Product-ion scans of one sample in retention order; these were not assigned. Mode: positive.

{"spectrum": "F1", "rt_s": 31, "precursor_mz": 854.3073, "m_z": [511.1637, 204.0864, 512.1674, 366.1400, 365.1048, 186.0758, 168.0669, 166.0852, 205.0916, 367.1357, 513.1798], "intensity": [100.0, 45.5, 21.3, 19.5, 17.3, 10.2, 7.5, 6.1, 4.5, 3.5, 3.5]}

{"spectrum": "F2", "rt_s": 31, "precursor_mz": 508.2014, "m_z": [120.0804, 166.0854, 365.1068, 121.0841, 167.0865, 131.0486, 149.0598, 362.0942, 353.0867, 261.0275], "intensity": [100.0, 65.2, 19.0, 12.3, 5.6, 5.1, 4.1, 4.1, 3.3, 3.0]}

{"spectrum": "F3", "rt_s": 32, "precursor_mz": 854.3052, "m_z": [511.1629, 204.0866, 512.1670, 366.1400, 365.1052, 168.0651, 513.1940, 138.0564, 186.0756, 205.0868, 166.0839, 126.0553, 367.1362], "intensity": [100.0, 48.3, 25.7, 16.3, 14.2, 9.1, 8.3, 8.2, 7.9, 5.1, 4.1, 3.5, 3.0]}

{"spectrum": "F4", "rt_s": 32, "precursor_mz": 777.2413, "m_z": [435.1251, 362.0979, 436.1254, 433.0250, 379.0295, 397.0373, 272.0642, 364.0892, 200.0411, 281.0715, 353.0787, 363.1001, 295.0035, 398.0546, 365.1098, 337.0379, 299.0260, 415.0544, 288.9998, 174.9655, 264.0644, 163.0609, 255.0520, 277.0028, 263.0571, 415.1393, 323.0746, 485.1069, 434.0193, 437.1196, 405.1157, 344.0825], "intensity": [100.0, 75.9, 11.3, 10.4, 9.4, 6.7, 6.6, 5.9, 5.7, 5.7, 5.7, 5.2, 5.0, 4.9, 4.5, 4.5, 4.3, 4.3, 4.2, 4.1, 4.1, 4.0, 3.8, 3.7, 3.7, 3.7, 3.5, 3.3, 3.1, 3.1, 3.1, 3.1]}

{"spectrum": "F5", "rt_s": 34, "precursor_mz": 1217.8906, "m_z": [362.0962, 533.1548, 533.6539, 365.1050, 876.2945, 704.2098, 534.1591, 363.1006, 325.1152, 343.1252, 704.7055, 535.1574, 360.1557, 364.0923, 435.1323], "intensity": [100.0, 85.9, 32.8, 19.1, 11.6, 9.3, 9.2, 8.4, 8.1, 7.6, 7.1, 5.8, 5.1, 3.8, 3.1]}

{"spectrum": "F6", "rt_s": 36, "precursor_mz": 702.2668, "m_z": [362.0964, 163.0594, 353.0912, 145.0486, 325.1126, 272.0653, 365.1074, 281.0724, 344.0874, 363.0993, 127.0387, 343.1234, 263.0604, 164.0657], "intensity": [100.0, 36.5, 19.0, 16.7, 16.2, 11.5, 11.1, 8.9, 5.5, 5.5, 4.1, 4.0, 4.0, 3.3]}

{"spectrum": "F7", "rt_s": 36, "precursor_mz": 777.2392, "m_z": [435.1249, 362.0956, 433.0161, 397.0403, 435.0234, 276.9966, 353.0948, 436.1256, 272.0639, 365.1092, 426.1203, 399.0453, 379.0348, 415.0673, 263.0603, 281.0685, 146.0551, 434.0215, 234.9868, 267.0536, 699.6533, 337.0348, 285.0201, 163.0579, 533.6628, 270.0087, 368.1119, 330.0613, 321.0509, 739.1658, 314.0588, 305.0799], "intensity": [100.0, 65.9, 30.5, 22.6, 18.2, 17.5, 15.7, 14.4, 14.1, 8.4, 6.9, 6.7, 6.4, 6.3, 6.0, 5.5, 5.0, 5.0, 4.5, 4.4, 4.3, 4.2, 3.9, 3.8, 3.7, 3.5, 3.5, 3.5, 3.4, 3.4, 3.3, 3.0]}

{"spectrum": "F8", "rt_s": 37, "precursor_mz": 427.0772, "m_z": [279.0378, 261.0283, 237.0307, 189.0064, 195.0200, 142.9984, 353.0871, 219.0166, 201.0092, 297.0519, 170.9959, 302.0512, 213.0036, 177.0126, 262.0289, 191.0369, 203.0207, 345.0989, 140.9837, 192.0568, 273.0287, 185.0112, 301.0156, 362.0974, 263.0535, 321.0497, 161.0147, 182.9974, 172.0004, 212.0240, 365.1006, 238.0307, 168.0624, 182.0357, 124.9904, 128.0391], "intensity": [100.0, 61.1, 20.7, 18.8, 14.3, 13.3, 11.8, 11.4, 11.4, 10.6, 9.2, 8.3, 7.8, 7.5, 7.1, 7.0, 6.0, 6.0, 6.0, 6.0, 5.9, 5.5, 5.4, 5.3, 5.2, 4.8, 4.7, 4.7, 4.6, 4.6, 4.6, 4.4, 4.4, 4.3, 4.2, 4.2]}

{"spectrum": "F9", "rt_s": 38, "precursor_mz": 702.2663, "m_z": [362.0971, 163.0598, 353.0918, 365.1068, 325.1096, 145.0489, 272.0658, 127.0374, 281.0694, 363.1029, 191.0387, 263.0595, 344.0912], "intensity": [100.0, 32.4, 20.0, 19.8, 13.2, 10.8, 7.6, 5.7, 5.2, 5.0, 4.0, 3.9, 3.8]}

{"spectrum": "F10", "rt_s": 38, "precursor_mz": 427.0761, "m_z": [279.0382, 261.0294, 189.0077, 170.9958, 158.9947, 201.0087, 177.0039, 237.0276, 203.0211, 280.0393, 207.0180, 138.0542, 200.0455, 243.0199, 262.0314, 195.0183, 183.0525, 191.0354, 180.0211, 321.0627, 220.8680, 116.9910, 291.0318, 165.9665, 228.9632, 366.1260, 172.9913, 244.0243, 153.0231, 231.0217, 268.9690, 152.9883, 182.9907, 179.0201, 297.0563, 124.9910], "intensity": [100.0, 81.2, 31.9, 28.5, 19.5, 19.3, 18.0, 17.5, 17.0, 13.0, 10.8, 10.6, 10.5, 10.2, 9.2, 8.0, 7.8, 7.6, 7.4, 7.3, 7.2, 7.1, 6.7, 6.6, 6.6, 6.6, 6.5, 6.2, 6.1, 6.1, 6.1, 6.0, 6.0, 6.0, 5.9, 5.8]}

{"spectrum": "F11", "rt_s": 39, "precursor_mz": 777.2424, "m_z": [435.1279, 362.0949, 433.0157, 276.9974, 397.0417, 337.0179, 353.0934, 365.1066, 435.0105, 295.0036, 183.0370, 145.0525, 359.0398, 434.0311, 157.0480, 455.0507, 295.0437, 264.0593, 267.0517, 408.0444, 338.0446, 358.0502, 297.0224, 363.1012, 270.0116, 283.9762, 448.0193, 443.5448, 488.1201, 378.0057, 354.0862, 429.1304, 532.0654, 379.0352, 363.0579, 324.9818], "intensity": [100.0, 80.2, 38.8, 29.5, 26.0, 17.5, 15.2, 12.0, 10.3, 9.2, 7.9, 7.5, 7.2, 7.0, 6.9, 6.9, 6.7, 6.7, 6.7, 6.7, 6.6, 6.6, 6.5, 6.5, 6.3, 6.2, 6.2, 6.0, 6.0, 5.9, 5.6, 5.5, 5.5, 5.4, 5.3, 5.2]}

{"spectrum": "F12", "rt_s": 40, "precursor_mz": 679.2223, "m_z": [365.1061, 337.1037, 366.1081, 362.0908, 435.1315, 367.1049, 261.0292], "intensity": [100.0, 13.5, 11.7, 8.2, 5.5, 4.8, 4.5]}

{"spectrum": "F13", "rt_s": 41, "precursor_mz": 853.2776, "m_z": [511.1643, 204.0851, 365.1089, 366.1419, 512.1706, 205.0898, 513.1736, 620.5178, 508.1560, 435.1184, 489.1140, 348.0113, 497.0127, 272.0723, 521.0541, 524.0884, 84.0591, 138.0507, 404.9940], "intensity": [100.0, 32.7, 29.7, 19.8, 18.8, 4.8, 4.5, 4.1, 4.1, 3.8, 3.8, 3.6, 3.5, 3.4, 3.4, 3.4, 3.3, 3.2, 3.1]}

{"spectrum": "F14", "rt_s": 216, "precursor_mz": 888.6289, "m_z": [286.1764, 183.1480, 211.1442, 120.0810, 219.1173, 287.1789, 86.0947, 191.1197, 129.1007, 240.1347, 184.1515, 348.1542, 212.1492, 189.1221, 440.2056, 102.0575, 385.2529, 459.2276, 259.0913, 358.1384, 673.3223, 704.8340, 868.3972, 284.1649, 504.7576, 544.3312, 855.0161, 881.7450, 187.1528, 659.3217, 478.2127, 573.3126, 477.1904, 695.6630], "intensity": [100.0, 51.2, 41.1, 30.3, 23.4, 22.3, 13.8, 13.2, 9.4, 9.2, 8.3, 7.8, 6.9, 6.5, 5.9, 5.9, 5.9, 5.8, 5.8, 5.6, 5.4, 5.3, 5.3, 5.3, 5.2, 5.1, 5.1, 5.1, 5.1, 5.1, 5.0, 4.9, 4.9, 4.9]}

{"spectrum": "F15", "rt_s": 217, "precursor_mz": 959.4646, "m_z": [286.1763, 183.1480, 211.1439, 287.1807, 858.4001, 385.2440, 858.6555, 212.1463, 184.1489, 859.3902, 787.8587], "intensity": [100.0, 26.3, 23.3, 14.5, 6.2, 5.8, 5.7, 3.9, 3.5, 3.2, 3.1]}

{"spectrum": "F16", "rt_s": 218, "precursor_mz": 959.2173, "m_z": [286.1761, 183.1489, 211.1435, 287.1776, 385.2406, 189.1271, 171.1114, 197.1248, 858.6345, 184.1528, 143.1240, 215.1353, 825.6290, 858.4005, 288.1834], "intensity": [100.0, 27.8, 21.6, 15.2, 7.3, 4.6, 4.3, 4.1, 4.0, 3.4, 3.4, 3.2, 3.1, 3.1, 3.0]}

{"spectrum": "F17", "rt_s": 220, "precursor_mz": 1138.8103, "m_z": [286.1770, 287.1816, 183.1518, 1009.7246, 211.1405, 1138.7964, 1067.2834, 189.1222, 816.3178, 683.0093, 1067.0221, 144.0696, 678.8636, 989.2115, 1043.4833, 583.2556, 881.4537, 233.0501, 920.0527, 120.0774, 562.3132, 1087.0930, 204.0946, 622.0222, 938.4135, 228.1707, 341.0912, 812.9226, 1032.4956, 274.0890, 689.3389, 984.7870, 1043.0288, 798.4199], "intensity": [100.0, 25.3, 19.4, 13.0, 10.4, 9.9, 9.9, 9.7, 8.3, 7.8, 7.8, 7.6, 6.8, 6.8, 6.7, 6.6, 6.4, 6.2, 6.0, 5.9, 5.7, 5.6, 5.4, 5.4, 5.4, 5.3, 5.3, 5.3, 5.2, 5.1, 5.1, 5.0, 5.0, 4.9]}

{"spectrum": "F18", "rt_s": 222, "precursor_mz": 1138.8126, "m_z": [286.1779, 211.1405, 337.1061, 1120.5884, 1042.7540, 1120.9313, 1010.3672, 261.1582, 201.1347, 286.2129, 622.0262, 1138.8080, 274.1126, 502.2779, 987.4494, 976.4543, 138.0589, 1067.4973, 812.1020, 1058.7992, 1015.0021, 324.1143, 817.8723, 810.1603, 1073.0435, 216.9139, 183.1458, 570.4852, 854.7705, 872.7121, 302.1792], "intensity": [100.0, 11.3, 10.2, 9.6, 7.6, 7.6, 7.2, 7.1, 7.0, 7.0, 6.8, 6.8, 6.6, 6.6, 6.6, 6.4, 6.4, 6.2, 6.0, 6.0, 5.9, 5.9, 5.9, 5.8, 5.6, 5.5, 5.4, 5.3, 5.1, 5.1, 5.1]}

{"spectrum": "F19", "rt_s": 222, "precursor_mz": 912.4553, "m_z": [286.1772, 211.1439, 183.1491, 233.1651, 287.1786, 873.8250, 189.1245, 261.1579, 385.2463, 173.0974, 262.1616, 126.0568, 240.1349, 138.0513, 622.0352, 634.8324, 366.1431, 716.8348, 120.0810, 168.0648, 258.1480, 773.7649, 663.8784, 531.2513, 808.3988, 831.0123, 330.1255, 683.3171, 287.2272, 696.4682, 698.7982, 875.9180], "intensity": [100.0, 53.2, 29.0, 24.0, 14.3, 13.1, 12.5, 9.3, 8.9, 7.8, 7.8, 6.2, 6.1, 6.0, 6.0, 5.8, 5.7, 5.6, 5.5, 5.5, 5.5, 5.4, 5.4, 5.4, 5.3, 5.3, 4.8, 4.8, 4.7, 4.7, 4.7, 4.7]}

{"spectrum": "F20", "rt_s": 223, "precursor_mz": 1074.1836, "m_z": [286.1773, 183.1492, 287.1779, 189.1243, 211.1432, 385.2450, 979.4437, 896.0713, 946.4359, 979.8129, 939.7614, 979.1129, 940.0991, 204.0891, 244.0908, 868.7227, 902.7396, 171.0782, 946.1148, 430.1625, 978.7903, 775.3298, 774.9762, 940.7667], "intensity": [100.0, 18.9, 15.4, 13.0, 12.2, 7.9, 7.1, 6.8, 6.0, 5.8, 5.6, 5.5, 5.4, 4.3, 4.1, 3.8, 3.8, 3.6, 3.6, 3.4, 3.3, 3.3, 3.0, 3.0]}

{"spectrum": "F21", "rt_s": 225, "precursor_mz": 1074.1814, "m_z": [286.1770, 211.1443, 287.1787, 183.1495, 385.2492, 940.1279, 939.7605, 979.1163, 979.7940, 978.7834, 189.1224, 774.6559, 902.4039, 302.1664, 932.3608, 940.4325, 890.0536, 896.7276, 244.0912, 579.8333, 845.7039, 189.0956, 1074.1786], "intensity": [100.0, 36.7, 19.1, 13.3, 8.6, 8.2, 6.4, 6.0, 5.6, 5.1, 5.0, 4.8, 4.2, 3.9, 3.9, 3.9, 3.7, 3.7, 3.6, 3.5, 3.5, 3.2, 3.2]}

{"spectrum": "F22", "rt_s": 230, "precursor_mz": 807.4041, "m_z": [286.1738, 183.1468, 211.1426, 287.1790, 189.1241, 347.1187, 159.1150, 187.1054, 212.1424, 185.0474, 304.1746, 333.0677, 651.7642, 171.0782, 355.1489, 368.1814, 116.0695, 330.0923, 431.9626, 615.3544, 745.8356, 373.4137, 731.3035, 506.2767, 641.4281, 267.1779, 579.8016, 185.1599, 331.9883, 243.1247, 470.1900, 312.8909, 734.3586, 302.1461, 184.1523, 533.2106], "intensity": [100.0, 45.2, 35.9, 29.5, 28.4, 24.1, 15.9, 12.5, 11.7, 9.7, 9.3, 8.7, 8.2, 8.0, 8.0, 7.8, 7.6, 7.2, 7.1, 7.0, 6.9, 6.8, 6.8, 6.7, 6.7, 6.5, 6.5, 6.4, 6.4, 6.2, 6.1, 5.9, 5.8, 5.8, 5.7, 5.7]}

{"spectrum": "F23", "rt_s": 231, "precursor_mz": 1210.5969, "m_z": [286.1758, 355.0448, 1210.5989, 189.1232, 1068.0349, 310.2065, 287.1781, 333.0626, 211.1415, 1009.4888, 1008.9710, 761.3456, 1067.5220, 289.1891, 365.1125, 837.4241, 952.4175, 867.3993, 902.4088, 220.0606, 448.1759, 921.7257, 1069.0254, 167.0745, 1068.5347, 817.8829, 873.5892, 824.8900, 385.2343, 184.1488, 795.3854, 1058.5552, 171.1150, 270.1403, 961.4655, 1016.5567], "intensity": [100.0, 26.7, 26.0, 18.0, 17.6, 14.8, 13.6, 12.6, 11.1, 10.7, 9.7, 9.5, 9.1, 8.8, 8.6, 7.6, 7.2, 7.1, 7.1, 7.0, 7.0, 6.9, 6.8, 6.7, 6.7, 6.6, 6.4, 6.2, 6.2, 5.9, 5.9, 5.9, 5.8, 5.7, 5.7, 5.7]}

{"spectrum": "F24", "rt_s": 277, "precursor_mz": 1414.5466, "m_z": [183.1479, 310.2111, 423.2955, 185.1653, 552.3156, 213.1582, 453.2471, 211.1410, 1414.5486, 395.3022, 226.1176, 311.2162, 214.1643, 1361.7640, 354.1785, 862.4712, 1361.5144, 424.3007, 366.1426, 1308.7590, 875.5297, 1143.6532, 198.1230, 934.5359, 396.2267, 184.1538, 325.1911, 664.3992, 524.3114, 863.4770, 197.1292, 1144.6626, 893.9979, 1360.9926, 1361.3031, 426.2450], "intensity": [100.0, 90.6, 46.9, 46.5, 43.3, 42.9, 38.5, 34.5, 33.1, 29.9, 22.5, 19.0, 17.6, 17.4, 16.8, 15.1, 14.9, 14.1, 13.8, 13.5, 13.3, 13.3, 12.4, 12.1, 11.6, 11.5, 11.4, 10.8, 10.5, 10.3, 10.1, 10.1, 9.9, 9.6, 9.5, 9.5]}

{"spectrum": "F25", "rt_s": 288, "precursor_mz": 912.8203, "m_z": [226.1170, 323.1701, 198.1240, 183.1523, 355.2319, 211.1439, 436.2593, 598.3036, 354.1759, 226.1547, 696.4050, 604.3347, 624.3718, 227.1720, 511.2830, 280.1644, 890.0279, 873.5493, 729.4072, 243.1432, 625.3708, 824.4673, 199.1821, 453.2442, 324.1750, 473.7671, 257.1215, 487.2690, 159.0924, 552.3212, 565.3697, 295.1790, 454.2426, 233.1265, 470.2461, 327.1649], "intensity": [100.0, 32.3, 25.7, 25.1, 24.7, 24.7, 21.9, 21.6, 20.5, 18.9, 17.9, 17.3, 17.0, 16.4, 16.1, 15.8, 14.5, 13.6, 13.1, 13.0, 13.0, 12.9, 12.8, 11.9, 11.9, 11.9, 11.7, 11.0, 10.9, 10.8, 10.8, 10.6, 10.6, 10.5, 10.5, 10.4]}

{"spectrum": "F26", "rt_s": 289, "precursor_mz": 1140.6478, "m_z": [226.1187, 511.2847, 624.3669, 436.2550, 323.1724, 1051.5956, 183.1486, 355.2339, 354.1769, 280.1629, 453.2455, 327.1665, 697.3679, 598.3010, 952.5320, 101.0717, 205.1196, 1052.5974, 1059.6270, 426.2357, 696.4048, 572.3273, 440.2489, 408.2613, 211.1446, 448.2313, 212.1368, 533.3089, 169.1348, 197.1289, 862.4860, 933.5051, 309.1561, 1053.5997, 230.1119, 905.4919], "intensity": [100.0, 51.7, 48.3, 43.9, 43.2, 39.5, 33.1, 29.1, 27.4, 25.3, 24.8, 23.6, 22.3, 21.6, 20.7, 20.5, 19.8, 19.8, 19.7, 19.3, 19.3, 19.0, 18.8, 18.6, 18.3, 17.9, 17.1, 16.9, 16.9, 16.7, 16.7, 16.6, 16.3, 15.8, 15.3, 15.1]}

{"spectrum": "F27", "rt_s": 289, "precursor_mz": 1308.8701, "m_z": [226.1184, 511.2842, 1051.6078, 1144.6470, 355.2330, 436.2582, 354.1812, 1143.6459, 323.1723, 512.2886, 624.3733, 862.4807, 183.1499, 211.1451, 1053.5958, 663.4174, 309.1514, 199.1796, 440.2506, 697.3656, 227.1775, 572.3255, 1052.5936, 785.4449, 453.2441, 448.2316, 422.2347, 552.3085, 625.3759, 169.1321, 470.2446, 550.3218, 696.4042, 159.0926, 697.4089, 197.1273], "intensity": [100.0, 46.0, 37.4, 37.4, 33.0, 32.7, 31.9, 31.9, 30.8, 29.7, 29.2, 29.2, 28.2, 27.9, 25.6, 24.1, 23.8, 23.3, 23.2, 23.0, 22.2, 22.2, 21.2, 20.6, 20.3, 20.3, 20.1, 19.2, 18.4, 18.3, 18.2, 17.8, 17.3, 17.1, 16.8, 16.2]}

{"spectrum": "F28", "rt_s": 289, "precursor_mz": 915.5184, "m_z": [226.1177, 183.1482, 354.1763, 355.2333, 323.1696, 211.1412, 101.0725, 624.3666, 604.3263, 198.1232, 295.1761, 511.2904, 169.1311, 327.1667, 205.1195, 436.2512, 448.2297, 243.1448, 227.1791, 226.1547, 110.0708, 453.2408, 396.2231, 862.4673, 212.1467, 227.1174, 721.4184, 280.1643, 437.2536, 365.2095, 252.1097, 228.1312, 197.1294, 648.4503, 890.0240, 470.2440], "intensity": [100.0, 50.2, 43.8, 39.1, 35.2, 28.7, 24.1, 23.6, 23.3, 23.1, 22.3, 20.6, 19.9, 19.8, 19.6, 19.2, 19.1, 18.4, 17.0, 16.5, 16.5, 16.4, 15.9, 15.4, 15.2, 14.8, 14.6, 14.6, 14.4, 14.3, 13.9, 13.8, 13.7, 13.4, 13.4, 13.1]}

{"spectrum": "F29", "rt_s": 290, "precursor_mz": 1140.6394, "m_z": [226.1176, 1051.5920, 624.3753, 862.4773, 323.1704, 511.2850, 436.2538, 1052.5941, 355.2318, 327.1695, 183.1500, 625.3730, 697.3659, 211.1406, 354.1773, 470.2466, 572.8308, 408.2583, 598.3028, 309.1534, 227.1741, 101.0715, 863.4789, 533.3031, 226.1525, 280.1663, 743.9260, 663.3928, 512.2916, 952.5377, 453.2459, 946.5305, 1059.6276, 606.3591, 426.2311, 422.2426], "intensity": [100.0, 51.7, 46.1, 33.5, 31.0, 30.2, 29.9, 29.3, 28.9, 27.9, 27.3, 25.1, 23.8, 23.5, 21.8, 20.3, 20.2, 20.1, 19.8, 19.6, 18.8, 18.2, 18.1, 18.1, 16.9, 16.5, 16.1, 15.9, 15.7, 15.5, 15.5, 15.4, 14.4, 14.3, 14.1, 14.0]}

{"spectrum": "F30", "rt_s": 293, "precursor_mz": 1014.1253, "m_z": [226.1176, 354.1774, 183.1490, 624.3735, 323.1741, 355.2332, 198.1225, 511.2872, 327.1660, 436.2585, 697.3658, 862.4817, 396.2253, 512.3054, 953.5370, 324.1784, 572.3320, 604.3300, 226.1578, 453.2435, 426.2315, 227.1760, 211.1451, 261.1259, 356.1935, 682.8794, 476.7646, 169.1338, 110.0717, 243.1451, 565.3627, 946.5406, 598.2986, 470.2322, 785.4371, 806.4124], "intensity": [100.0, 41.0, 38.4, 35.0, 32.7, 32.6, 27.5, 27.0, 24.5, 22.7, 21.8, 20.3, 20.2, 19.4, 19.0, 18.6, 17.4, 17.2, 17.1, 16.9, 16.7, 16.1, 15.8, 15.5, 15.5, 15.2, 15.1, 15.0, 14.9, 14.7, 14.4, 14.3, 13.7, 12.9, 12.9, 12.9]}

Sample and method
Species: Homo sapiens
Instrument: maXis
Sample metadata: method: positive ESI, C18 RP-UPLC, maXis Impact, 5 uL injection; material: breast milk; clinical group: healthy; extract: methanol-water (4:1)
Accession: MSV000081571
